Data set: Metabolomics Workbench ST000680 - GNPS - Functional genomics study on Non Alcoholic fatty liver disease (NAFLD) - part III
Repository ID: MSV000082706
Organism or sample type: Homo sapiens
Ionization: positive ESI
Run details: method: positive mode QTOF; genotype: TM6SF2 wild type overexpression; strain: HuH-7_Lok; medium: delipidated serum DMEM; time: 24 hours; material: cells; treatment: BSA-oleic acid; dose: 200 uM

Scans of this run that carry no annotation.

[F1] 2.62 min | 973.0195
525.1780(4)
581.2410(20)
582.2455(11)
637.3031(100)
638.3082(65)
639.3137(5)
654.3306(39)
655.3355(22)

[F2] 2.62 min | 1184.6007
397.2006(5)
531.2733(100)
548.2984(15)
637.3033(6)
1184.5939(50)

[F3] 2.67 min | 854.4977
581.2427(13)
637.3040(100)
638.3098(5)
654.3303(57)

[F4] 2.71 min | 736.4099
83.0884(1)
99.0921(1)
100.1132(8)
379.2749(1)
637.3124(3)
714.2766(1)
736.4067(100)

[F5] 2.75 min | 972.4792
581.2401(13)
637.3033(100)
638.3085(7)
654.3289(29)
972.4785(30)

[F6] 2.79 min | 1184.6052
397.2001(5)
531.2725(100)
548.3011(6)
637.3044(29)
654.3303(11)
1184.5939(66)

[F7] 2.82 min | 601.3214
71.0624(21)
89.0631(3)
133.0864(1)
219.1647(4)
416.2622(4)
471.2332(7)
472.2384(5)
513.2506(2)
533.2687(2)
541.2560(5)
583.2163(1)
583.2708(3)
584.4713(1)
601.3284(100)

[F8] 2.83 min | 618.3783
88.1132(26)
119.0849(2)
307.1186(1)
531.2733(10)
616.4221(1)
618.3751(100)

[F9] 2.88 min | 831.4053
301.1393(7)
553.2531(100)
831.4128(25)

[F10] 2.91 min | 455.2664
321.2090(100)
395.2434(30)
414.2646(3)
455.2674(92)

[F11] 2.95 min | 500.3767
59.0678(4)
62.9999(2)
107.0252(1)
133.0853(8)
151.0506(11)
195.0743(8)
301.1399(18)
301.1548(3)
440.2741(9)
500.3707(100)

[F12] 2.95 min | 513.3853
59.0662(24)
89.0605(10)
133.0827(9)
328.2014(22)
328.2122(10)
357.3432(20)
379.1660(26)
379.1797(26)
384.2384(16)
453.2055(100)
477.2301(18)
477.2448(21)
496.4171(12)
504.8712(78)
